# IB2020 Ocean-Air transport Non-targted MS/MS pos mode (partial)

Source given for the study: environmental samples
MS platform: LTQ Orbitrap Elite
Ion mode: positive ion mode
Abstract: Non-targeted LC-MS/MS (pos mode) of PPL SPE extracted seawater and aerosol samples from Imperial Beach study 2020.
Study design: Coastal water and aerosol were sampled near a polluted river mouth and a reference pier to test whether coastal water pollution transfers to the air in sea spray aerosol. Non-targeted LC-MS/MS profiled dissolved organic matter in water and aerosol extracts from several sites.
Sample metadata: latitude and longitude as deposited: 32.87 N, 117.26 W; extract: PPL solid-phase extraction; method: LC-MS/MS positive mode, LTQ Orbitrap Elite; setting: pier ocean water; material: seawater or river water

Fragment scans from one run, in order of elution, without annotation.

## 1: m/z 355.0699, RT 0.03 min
91.057; 100 | 285.009; 85 | 355.068; 82 | 303.019; 56 | 268.977; 37 | 286.988; 20 | 73.046; 9 | 109.892; 5 | 302.833; 5 | 114.072; 4 | 213.816; 4 | 112.144; 4

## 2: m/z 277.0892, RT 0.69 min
277.089; 100 | 176.091; 3 | 259.109; 3 | 231.112; 1 | 235.169; 1 | 217.121; 1 | 259.143; 1 | 259.134; 1 | 231.138; 1 | 233.129; 1 | 259.071; 1 | 260.128; 1 | 260.092; 1 | 142.947; 1

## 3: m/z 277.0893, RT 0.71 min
277.090; 100 | 176.091; 2 | 259.107; 2 | 259.133; 1 | 235.169; 1 | 217.123; 1 | 231.139; 1 | 231.102; 1 | 203.107; 1 | 217.085; 1 | 203.070; 1 | 260.092; 1 | 144.066; 1 | 238.931; 1

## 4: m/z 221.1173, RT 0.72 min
221.114; 100 | 165.054; 51 | 179.106; 37 | 203.105; 11 | 175.111; 5 | 161.096; 5 | 193.121; 4 | 203.068; 3 | 137.060; 3 | 161.059; 3 | 193.084; 2 | 175.074; 2 | 147.080; 2 | 203.140; 2

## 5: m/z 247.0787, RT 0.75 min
247.078; 100 | 232.935; 6 | 229.121; 5 | 166.984; 5 | 187.112; 3 | 187.076; 3 | 205.122; 2 | 229.087; 2 | 201.092; 2 | 219.101; 2 | 201.128; 2 | 191.106; 2 | 159.081; 2 | 164.984; 2

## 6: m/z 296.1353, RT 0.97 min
296.133; 100 | 180.101; 5 | 278.098; 2 | 279.097; 1 | 278.139; 1 | 260.093; 1 | 278.064; 1 | 136.075; 1 | 251.103; 1 | 235.107; 1 | 232.097; 1 | 252.085; 1 | 279.135; 1 | 204.085; 1

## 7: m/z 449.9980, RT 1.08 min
265.040; 100 | 221.050; 57 | 59.060; 25 | 449.998; 24 | 264.032; 6 | 188.070; 6 | 220.044; 6 | 432.133; 5 | 187.107; 5 | 171.075; 4 | 404.140; 2 | 387.118; 2 | 160.031; 2

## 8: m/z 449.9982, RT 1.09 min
265.040; 100 | 221.050; 58 | 449.998; 24 | 59.060; 20 | 264.031; 7 | 188.070; 7 | 432.137; 6 | 220.043; 5 | 187.106; 4 | 432.090; 3 | 193.055; 3 | 414.123; 3 | 171.077; 3 | 237.045; 2

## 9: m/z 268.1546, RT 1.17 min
268.154; 100 | 249.935; 8 | 193.946; 6 | 250.104; 3 | 250.068; 2 | 222.075; 1 | 250.144; 1 | 222.113; 1 | 250.124; 1 | 208.133; 1 | 232.097; 1 | 194.081; 1 | 208.097; 1 | 204.065; 1

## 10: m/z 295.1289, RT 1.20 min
295.131; 100 | 277.119; 17 | 277.084; 8 | 249.089; 3 | 251.103; 3 | 267.101; 2 | 189.088; 2 | 259.108; 2 | 278.103; 2 | 136.076; 2 | 250.108; 2 | 259.074; 2 | 251.140; 2 | 249.125; 2

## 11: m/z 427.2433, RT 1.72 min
409.232; 100 | 427.245; 97 | 391.222; 28 | 166.086; 21 | 269.112; 20 | 373.212; 11 | 409.125; 10 | 226.143; 9 | 184.096; 9 | 271.129; 8 | 363.119; 8 | 191.106; 7 | 391.108; 6 | 381.127; 6

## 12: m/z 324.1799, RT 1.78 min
324.179; 100 | 306.097; 6 | 306.138; 2 | 278.096; 2 | 260.089; 2 | 307.124; 2 | 288.084; 1 | 292.137; 1 | 250.106; 1 | 232.097; 1 | 305.962; 1 | 274.128; 1 | 296.111; 1 | 264.086; 1

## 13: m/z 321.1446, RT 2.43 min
321.147; 100 | 303.138; 16 | 289.118; 10 | 303.098; 4 | 231.157; 3 | 259.150; 2 | 277.158; 2 | 275.105; 2 | 275.142; 2 | 277.120; 1 | 304.119; 1 | 261.090; 1 | 261.126; 1 | 276.123; 1

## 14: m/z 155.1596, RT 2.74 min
155.159; 100 | 121.098; 73 | 92.060; 29 | 91.054; 16

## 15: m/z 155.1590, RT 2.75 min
155.159; 100 | 121.098; 70 | 92.060; 26 | 91.054; 15

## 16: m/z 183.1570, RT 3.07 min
165.146; 100 | 183.157; 8

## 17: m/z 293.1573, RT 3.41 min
293.157; 100 | 171.120; 87 | 172.124; 7 | 275.147; 5 | 262.107; 4 | 105.033; 3 | 153.110; 2

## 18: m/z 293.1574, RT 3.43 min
293.157; 100 | 171.120; 92 | 172.124; 7 | 275.147; 5 | 105.033; 4 | 153.110; 2

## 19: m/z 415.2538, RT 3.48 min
397.173; 100

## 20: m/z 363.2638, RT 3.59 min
363.263; 100 | 346.130; 1 | 332.114; 1

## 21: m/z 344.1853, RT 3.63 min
344.184; 100 | 148.112; 21 | 284.993; 11 | 158.072; 8 | 204.077; 5 | 159.080; 3 | 200.973; 2 | 238.988; 2 | 160.088; 2 | 149.115; 1 | 216.967; 1 | 285.996; 1 | 266.983; 1 | 87.043; 1

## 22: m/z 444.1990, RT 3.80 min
444.194; 100 | 352.150; 21 | 334.139; 9 | 309.106; 9 | 303.179; 9 | 361.650; 6 | 352.778; 6 | 432.486; 6 | 253.022; 5 | 213.963; 5 | 183.853; 5 | 97.108; 5 | 149.123; 5 | 61.019; 5

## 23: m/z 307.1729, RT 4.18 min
185.136; 100 | 307.172; 71 | 186.139; 8

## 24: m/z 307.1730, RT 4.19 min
185.136; 100 | 307.173; 70 | 186.139; 8

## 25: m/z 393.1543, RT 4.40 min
393.155; 100 | 375.152; 12 | 361.135; 11 | 375.106; 10 | 333.137; 8 | 347.151; 8 | 357.101; 8 | 329.140; 7 | 301.142; 6 | 269.117; 6 | 311.129; 4 | 315.125; 4 | 255.100; 4 | 375.188; 4

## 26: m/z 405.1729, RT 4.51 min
405.172; 100

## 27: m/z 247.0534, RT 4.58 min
247.053; 100 | 187.111; 2 | 227.049; 2 | 187.074; 2 | 201.127; 2 | 241.064; 2 | 229.123; 1 | 201.089; 1 | 219.120; 1 | 205.084; 1 | 159.080; 1 | 173.096; 1 | 215.085; 1 | 205.122; 1

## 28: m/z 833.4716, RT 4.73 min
833.469; 100

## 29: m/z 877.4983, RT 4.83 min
877.495; 100

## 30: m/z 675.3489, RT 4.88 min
675.347; 100 | 176.107; 27 | 601.346; 24 | 602.350; 9 | 177.111; 3 | 206.117; 3 | 234.112; 2 | 603.354; 1 | 293.148; 1 | 216.102; 1

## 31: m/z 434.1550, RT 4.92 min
434.153; 100 | 138.127; 41 | 306.242; 13 | 139.131; 5 | 307.245; 4

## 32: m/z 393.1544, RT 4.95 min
393.150; 100 | 375.141; 12 | 333.135; 9 | 361.135; 8 | 287.126; 8 | 315.123; 7 | 301.142; 7 | 347.149; 6 | 329.138; 6 | 375.190; 6 | 269.117; 6 | 273.109; 6 | 241.122; 5 | 283.133; 5

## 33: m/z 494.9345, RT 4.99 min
334.996; 100 | 129.037; 42 | 151.057; 36 | 144.060; 25 | 241.125; 19 | 208.091; 15 | 335.999; 14 | 353.006; 11 | 190.081; 10 | 494.934; 7 | 338.990; 7 | 207.084; 7 | 199.115; 6 | 185.099; 6

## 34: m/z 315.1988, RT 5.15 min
315.196; 100 | 189.164; 12 | 143.016; 7 | 109.101; 6 | 95.085; 5 | 165.091; 5 | 249.184; 5 | 131.016; 5 | 97.101; 4 | 119.016; 4 | 269.153; 4 | 119.085; 4 | 297.150; 3 | 165.163; 3

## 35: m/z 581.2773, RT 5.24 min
581.285; 100 | 563.197; 9 | 276.972; 8 | 103.039; 6 | 231.101; 6 | 177.092; 6 | 243.138; 6 | 537.850; 4 | 291.121; 4 | 537.193; 4 | 445.190; 4 | 205.123; 4 | 454.122; 4 | 573.532; 4

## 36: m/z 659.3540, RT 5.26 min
659.352; 100 | 585.351; 21 | 176.107; 20 | 586.355; 5 | 206.117; 3 | 234.112; 3 | 177.113; 2

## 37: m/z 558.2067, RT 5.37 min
430.294; 100 | 558.205; 68 | 431.297; 29 | 226.158; 9 | 228.174; 8 | 372.252; 7 | 412.284; 6 | 212.143; 4 | 413.289; 3 | 186.127; 2 | 296.236; 2

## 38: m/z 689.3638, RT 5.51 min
689.362; 100 | 176.106; 45 | 601.346; 36 | 602.349; 14 | 177.111; 5 | 206.117; 5 | 234.112; 5 | 216.102; 2 | 603.355; 1 | 293.149; 1

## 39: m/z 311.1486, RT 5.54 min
311.145; 100 | 265.142; 34 | 233.116; 23 | 205.122; 7 | 251.124; 5 | 261.111; 4 | 215.106; 3 | 191.106; 3 | 279.120; 2 | 247.131; 2 | 237.108; 2 | 187.111; 2 | 283.130; 2 | 219.101; 2

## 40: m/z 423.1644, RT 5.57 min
423.160; 100 | 391.134; 8 | 405.147; 7 | 345.131; 7 | 363.143; 5 | 405.198; 5 | 303.121; 5 | 299.127; 5 | 347.144; 4 | 373.123; 4 | 331.122; 4 | 271.132; 4 | 327.157; 4 | 327.120; 4

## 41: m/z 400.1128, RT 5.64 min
400.111; 100 | 255.197; 26 | 254.190; 17 | 273.208; 9 | 272.200; 6 | 212.143; 6 | 382.099; 5 | 213.151; 4 | 160.112; 3 | 215.166; 3 | 240.174; 3 | 187.135; 2 | 226.159; 2 | 200.142; 2

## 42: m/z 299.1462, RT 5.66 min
299.144; 100 | 172.062; 13 | 239.107; 10 | 239.143; 9 | 271.132; 8 | 281.155; 8 | 253.158; 8 | 253.123; 7 | 271.168; 6 | 225.127; 6 | 211.112; 5 | 281.114; 5 | 225.091; 5 | 271.091; 5

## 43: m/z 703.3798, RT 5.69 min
703.379; 100 | 190.122; 37 | 248.127; 28 | 615.361; 25 | 220.133; 12 | 307.164; 4 | 533.284; 4 | 502.429; 2 | 644.267; 2 | 95.013; 2 | 134.078; 2 | 420.845; 2 | 170.058; 2 | 304.108; 2

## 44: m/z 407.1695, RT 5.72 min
407.167; 100 | 389.154; 9 | 389.278; 9 | 375.145; 7 | 329.138; 7 | 347.149; 6 | 301.142; 6 | 358.150; 5 | 363.177; 5 | 343.154; 5 | 389.204; 5 | 283.130; 4 | 361.165; 4 | 315.123; 4

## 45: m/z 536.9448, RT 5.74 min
334.995; 100 | 171.047; 63 | 151.057; 49 | 208.091; 20 | 351.026; 16 | 190.081; 15 | 186.070; 13 | 335.998; 12 | 112.034; 10 | 367.021; 9 | 129.036; 9 | 127.057; 8 | 207.083; 8 | 316.985; 7

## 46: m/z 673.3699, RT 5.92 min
673.368; 100 | 176.107; 40 | 585.352; 36 | 156.102; 26 | 586.354; 9 | 206.117; 6 | 234.113; 5 | 177.112; 4 | 330.240; 2 | 216.103; 1 | 244.155; 1 | 277.155; 1 | 207.121; 1 | 604.321; 1

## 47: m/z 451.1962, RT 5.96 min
451.201; 100 | 419.126; 10 | 433.187; 9 | 419.171; 9 | 407.166; 8 | 373.162; 7 | 359.152; 7 | 327.157; 6 | 415.172; 6 | 433.142; 5 | 355.152; 5 | 285.112; 5 | 391.136; 5 | 341.175; 5

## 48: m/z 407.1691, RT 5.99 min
407.165; 100 | 375.143; 7 | 389.154; 7 | 329.137; 6 | 361.163; 6 | 347.148; 6 | 389.197; 5 | 363.178; 4 | 280.141; 4 | 283.132; 4 | 343.153; 4 | 315.158; 4 | 301.142; 4 | 287.127; 4

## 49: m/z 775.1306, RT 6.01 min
361.247; 100 | 503.310; 64 | 489.159; 49 | 501.293; 45 | 362.255; 36 | 485.300; 31 | 343.237; 31 | 483.283; 22 | 98.096; 20 | 647.217; 19 | 521.322; 18 | 629.208; 17 | 775.126; 17 | 519.304; 14

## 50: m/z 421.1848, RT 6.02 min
421.187; 100 | 403.172; 9 | 343.154; 8 | 389.157; 7 | 357.170; 6 | 389.117; 6 | 377.156; 5 | 325.145; 5 | 315.154; 5 | 297.149; 5 | 329.139; 5 | 283.132; 5 | 315.126; 5 | 361.164; 4

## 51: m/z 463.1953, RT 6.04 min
463.201; 100 | 431.175; 9 | 445.184; 7 | 419.158; 6 | 353.136; 5 | 401.194; 5 | 444.306; 5 | 403.174; 5 | 431.129; 5 | 203.106; 4 | 343.154; 4 | 357.169; 4 | 177.090; 4 | 151.075; 4

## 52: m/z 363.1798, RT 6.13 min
345.168; 100 | 317.173; 77 | 299.162; 62 | 285.148; 56 | 303.159; 53 | 303.121; 45 | 331.117; 43 | 327.157; 43 | 271.132; 42 | 317.137; 41 | 271.169; 38 | 257.116; 38 | 345.131; 36 | 289.142; 35

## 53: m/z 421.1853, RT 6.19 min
421.181; 100 | 389.206; 11 | 403.175; 9 | 389.160; 7 | 343.154; 7 | 361.165; 6 | 389.118; 6 | 315.158; 5 | 301.142; 5 | 329.139; 5 | 325.144; 5 | 371.147; 5 | 359.183; 4 | 323.021; 4

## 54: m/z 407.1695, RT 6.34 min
407.166; 100 | 375.143; 7 | 347.150; 7 | 389.156; 7 | 329.138; 5 | 329.174; 4 | 363.173; 4 | 389.198; 4 | 343.153; 4 | 203.138; 4 | 269.117; 4 | 287.127; 4 | 315.123; 4 | 315.159; 4

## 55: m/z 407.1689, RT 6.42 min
407.165; 100 | 375.141; 8 | 347.147; 6 | 389.155; 6 | 329.138; 5 | 389.200; 5 | 301.142; 4 | 343.189; 4 | 287.126; 4 | 315.158; 4 | 329.172; 4 | 343.152; 4 | 333.132; 3 | 311.126; 3

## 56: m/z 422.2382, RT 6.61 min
390.263; 100 | 358.237; 39 | 390.198; 30 | 404.172; 28 | 390.155; 22 | 404.278; 20 | 362.194; 19 | 404.209; 17 | 107.086; 15 | 348.148; 13 | 255.140; 13 | 288.125; 13 | 294.241; 12 | 183.921; 12

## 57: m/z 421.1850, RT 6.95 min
421.181; 100 | 389.155; 8 | 403.171; 7 | 361.164; 6 | 343.152; 6 | 315.157; 5 | 377.194; 5 | 293.137; 4 | 301.142; 4 | 357.172; 4 | 311.126; 4 | 329.173; 4 | 255.136; 4 | 343.188; 4

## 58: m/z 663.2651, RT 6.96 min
491.362; 100 | 619.274; 47 | 492.365; 40 | 620.277; 19 | 663.262; 9 | 214.159; 7 | 229.182; 7 | 256.206; 2

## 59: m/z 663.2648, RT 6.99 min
491.362; 100 | 619.273; 45 | 663.258; 18 | 214.159; 5 | 229.181; 5 | 256.206; 3 | 161.095; 2

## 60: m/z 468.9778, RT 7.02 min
468.977; 100 | 174.067; 12 | 169.013; 5 | 175.075; 5 | 186.015; 2 | 326.950; 1 | 300.971; 1 | 342.073; 1 | 156.102; 1 | 193.158; 1 | 452.165; 1 | 306.242; 1 | 327.049; 1 | 176.079; 1
